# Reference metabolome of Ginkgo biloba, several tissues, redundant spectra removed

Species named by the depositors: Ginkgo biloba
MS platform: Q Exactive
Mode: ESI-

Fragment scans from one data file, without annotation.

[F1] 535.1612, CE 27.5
535.1608:12 508.1686:4 507.1662:100 463.1767:17 383.1138:11 369.1000:3 339.1239:12 326.0797:4 325.1080:11 324.1003:4 280.0745:4 267.0663:12 266.0584:4 165.0547:6 135.0439:12 128.0341:4 108.0203:3 87.0073:9

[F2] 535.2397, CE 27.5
475.2183:9 307.1036:13 205.0711:4 168.1104:2 167.1068:100 163.0602:17 145.0494:2 143.0337:2 125.0231:6 119.0337:3 103.0387:7 101.0230:12 89.0230:8 88.9866:9 85.0281:3 73.0281:7 71.0124:7 59.0124:23

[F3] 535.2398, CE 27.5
475.2189:20 433.2074:17 415.1976:84 271.1555:15 253.1445:25 209.1543:13 161.0445:10 119.0337:8 115.0387:40 113.0231:18 101.0231:31 97.0645:8 89.0230:19 85.0280:10 73.0281:31 71.0488:8 71.0124:26 59.0124:100

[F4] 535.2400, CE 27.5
475.2188:100 381.0259:6 313.1659:22 179.0555:8 165.0545:9 163.0027:14 161.0446:19 119.0336:7 113.0230:19 101.0231:42 99.0073:6 96.9585:6 89.0231:14 85.0281:18 83.0125:5 73.0281:13 71.0124:38 59.0124:30

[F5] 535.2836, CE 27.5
503.2057:11 444.8719:5 420.1911:6 419.1866:100 376.1325:12 366.1106:13 334.1197:7 292.0741:19 291.0663:33 268.1116:8 263.0727:5 253.0868:15 246.9537:4 87.0858:4 78.9574:5 70.0313:4 65.9811:4 55.0175:9

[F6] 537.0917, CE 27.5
477.2344:18 331.1764:3 265.0932:2 205.0707:3 193.0862:2 181.0501:2 163.0602:9 125.0232:3 113.0230:3 103.0387:2 101.0231:9 96.9587:100 89.0230:5 85.0281:3 73.0281:4 72.9916:2 71.0124:6 59.0124:12

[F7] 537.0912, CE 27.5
439.1251:1 383.1352:2 125.0231:1 96.9861:1 96.9587:100 96.9349:1 79.9559:2 78.9578:1

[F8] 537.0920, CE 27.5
96.9587:100 96.9340:1 79.9559:2

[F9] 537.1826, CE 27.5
323.0985:80 221.0659:24 191.0555:22 179.0554:34 165.0182:11 161.0445:18 143.0339:14 139.0393:14 138.0311:23 125.0231:45 123.0075:22 119.0337:48 113.0230:33 101.0230:54 89.0230:89 85.0281:23 71.0124:73 59.0124:100

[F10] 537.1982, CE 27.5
477.2350:26 205.0712:11 195.0657:22 180.0420:12 179.0555:35 165.0549:13 163.0603:32 161.0447:10 143.0340:10 121.0284:7 119.0337:31 113.0231:23 101.0231:45 89.0230:80 85.0281:39 73.0281:11 71.0124:54 59.0125:100

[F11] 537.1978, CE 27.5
237.0401:5 209.0450:4 193.0498:9 166.0583:1 165.0547:100 163.0392:1 149.0597:5 147.0440:5 135.0440:3 131.0492:1 119.0489:5 112.9868:1 107.0488:6 96.9586:1 93.0331:7 88.9865:1 59.0124:1 58.0046:7

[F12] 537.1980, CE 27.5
477.2328:2 237.0393:5 228.9219:2 213.8990:4 209.0446:5 193.0498:11 165.0547:100 149.0594:7 147.0437:5 135.0438:5 119.0487:5 107.0488:6 96.9587:30 93.0331:8 75.0074:3 72.9918:4 59.0124:5 58.0046:6
